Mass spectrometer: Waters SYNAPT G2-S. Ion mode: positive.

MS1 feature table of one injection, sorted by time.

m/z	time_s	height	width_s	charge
190.134	627	3.8e2	81	-
360.361	627	3.0e2	33	-
240.003	627	2.1e2	44	-
473.342	627	1.9e2	36	-
524.359	630	2.0e3	20	-
182.058	630	5.3e2	132	-
530.848	630	4.6e2	148	-
789.599	630	4.1e2	36	-
157.084	630	3.8e2	162	-
303.104	630	3.8e2	253	-
608.785	630	3.3e2	45	-
181.096	630	3.2e2	99	-
161.108	630	3.1e2	180	-
163.123	630	3.0e2	48	-
180.102	630	2.5e2	23	-
126.066	630	2.5e2	43	-
172.112	630	2.2e2	43	-
375.249	630	2.1e2	23	-
705.507	634	5.4e2	12	-
232.811	634	3.9e2	81	-
313.161	634	3.0e2	100	-
493.222	634	2.4e2	36	-
838.832	634	2.0e2	36	-
192.175	634	1.9e2	31	-
430.242	638	1.1e3	20	-
150.103	638	9.2e2	188	-
336.836	638	6.5e2	84	-
245.137	638	5.2e2	112	-
108.081	638	4.8e2	105	-
287.147	638	4.2e2	48	-
702.863	638	4.0e2	61	-
708.808	638	3.7e2	152	-
138.091	638	2.9e2	145	-
666.825	638	2.9e2	28	-
156.080	638	2.7e2	97	-
726.773	638	2.6e2	36	-
692.831	638	2.6e2	36	-
327.229	638	2.0e2	31	-
429.238	642	1.8e3	35	-
284.823	642	4.1e2	36	-
113.964	642	3.7e2	48	-
204.123	642	3.7e2	20	-
339.157	642	2.8e2	60	-
353.078	642	2.6e2	128	-
127.086	642	2.5e2	28	-
130.160	642	2.2e2	80	-
553.378	647	1.9e3	16	-
315.177	647	1.0e3	160	-
150.127	647	5.5e2	248	-
373.219	647	5.5e2	233	-
151.086	647	4.8e2	63	-
286.310	647	3.1e2	59	-
457.348	647	3.0e2	36	-
200.184	647	3.0e2	48	-
273.131	647	2.5e2	60	-
164.083	647	1.8e2	44	-
125.107	650	1.3e3	236	-
137.107	650	1.0e3	216	-
377.119	650	5.6e2	193	-
216.837	650	5.3e2	64	-
786.822	650	4.9e2	92	-
241.176	650	3.9e2	108	-
588.804	650	3.5e2	64	-
614.807	650	2.9e2	31	-
192.114	650	2.0e2	51	-
174.128	655	1.2e3	244	-
818.765	655	3.3e2	51	-
817.662	655	3.1e2	43	-
187.145	655	2.4e2	53	-
676.772	655	2.0e2	15	-
436.857	658	9.4e2	64	-
164.118	658	5.0e2	160	-
220.109	658	3.3e2	25	-
325.274	658	3.2e2	31	-
128.954	658	3.1e2	149	-
624.847	658	2.6e2	64	-
207.098	658	2.2e2	48	-
566.889	662	5.0e2	44	-
280.097	662	4.6e2	48	-
305.156	662	4.3e2	145	-
201.112	662	4.2e2	79	-
192.138	662	3.8e2	188	-
152.107	662	3.0e2	123	-
165.139	662	2.9e2	136	-
204.110	662	1.7e2	36	-
420.883	666	6.6e2	124	-
734.799	666	4.2e2	64	-
792.766	666	4.0e2	48	-
250.177	666	3.3e2	72	-
672.764	666	2.5e2	16	-
377.211	666	2.4e2	23	-
190.111	666	2.3e2	25	-
598.835	670	5.9e2	84	-
258.281	670	5.4e2	53	-
127.087	670	4.2e2	52	-
302.078	670	4.2e2	76	-
184.112	670	3.9e2	59	-
313.164	670	3.7e2	52	-
259.151	670	3.2e2	25	-
132.079	670	3.1e2	87	-
546.820	670	3.0e2	61	-
621.270	670	2.9e2	28	-
844.780	675	2.6e2	84	-
611.420	678	8.5e2	16	-
227.125	678	4.8e2	140	-
155.118	678	2.1e2	36	-
462.860	683	1.1e3	145	-
566.886	683	6.9e2	53	-
152.118	683	6.7e2	229	-
666.818	683	6.1e2	64	-
139.098	683	5.4e2	201	-
530.841	683	5.3e2	31	-
504.847	683	4.7e2	44	-
832.682	683	3.9e2	168	-
167.118	683	3.6e2	188	-
359.203	683	3.4e2	20	-
770.845	683	3.4e2	64	-
658.789	683	2.8e2	28	-
181.108	683	2.6e2	36	-
111.092	686	8.4e2	233	-
818.772	686	4.4e2	28	-
343.173	686	4.3e2	72	-
455.311	686	4.2e2	36	-
803.648	686	3.5e2	56	-
318.123	686	3.4e2	208	-
724.782	686	3.4e2	104	-
465.171	686	3.1e2	40	-
167.089	686	2.7e2	31	-
838.838	686	2.6e2	36	-
257.136	690	1.4e3	253	-
149.107	690	4.7e2	156	-
274.873	690	4.5e2	128	-
174.103	690	3.5e2	116	-
262.179	690	3.4e2	40	-
761.559	690	3.3e2	36	-
577.240	690	2.7e2	44	-
231.147	690	2.2e2	36	-
383.124	694	5.0e2	21	-
226.157	694	4.6e2	59	-
393.292	694	4.0e2	25	-
277.104	694	3.9e2	89	-
191.129	694	3.8e2	145	-
150.091	694	2.9e2	112	-
445.166	694	2.4e2	36	-
122.096	698	1.5e3	244	-
213.146	698	9.8e2	197	-
326.377	698	8.4e2	36	-
185.115	698	7.1e2	244	-
638.464	698	6.2e2	12	-
130.065	698	6.0e2	211	-
650.839	698	4.3e2	36	-
572.828	698	3.4e2	52	-
269.136	698	2.5e2	23	-
401.141	698	2.1e2	40	-
184.979	698	1.6e2	28	-
367.151	703	9.6e2	28	-
218.108	703	7.4e2	116	-
151.123	703	5.4e2	120	-
136.076	703	3.4e2	71	-
846.697	703	3.1e2	59	-
520.820	703	3.0e2	25	-
190.134	703	2.9e2	44	-
691.487	703	2.9e2	36	-
134.097	703	2.9e2	63	-
815.707	703	2.9e2	36	-
343.169	703	2.5e2	23	-
231.250	703	2.0e2	28	-
235.131	703	1.7e2	44	-
258.279	706	7.1e2	99	-
734.809	706	5.8e2	56	-
286.951	706	3.9e2	48	-
396.871	706	3.2e2	87	-
120.081	706	3.1e2	92	-
172.112	706	2.7e2	28	-
457.346	706	2.6e2	40	-
259.094	706	2.3e2	43	-
257.099	706	2.2e2	79	-
218.129	706	2.2e2	40	-
361.146	711	1.3e3	257	1
469.328	711	7.4e2	25	-
215.089	711	7.4e2	100	-
135.003	711	7.2e2	221	-
485.301	711	7.1e2	23	-
410.848	711	5.3e2	61	-
139.123	711	4.8e2	128	-
287.145	711	3.8e2	48	-
164.082	711	3.8e2	28	-
135.092	711	3.7e2	152	-
190.109	711	3.5e2	125	-
155.154	711	3.5e2	208	-
153.102	711	3.5e2	168	-
293.172	711	3.5e2	97	-
221.162	711	3.4e2	204	-
786.814	711	2.9e2	40	-
350.267	711	2.4e2	36	-
312.167	711	1.5e2	20	-
179.064	714	1.4e3	240	-
109.076	714	8.9e2	240	-
326.380	714	6.8e2	44	-
787.583	714	5.4e2	40	-
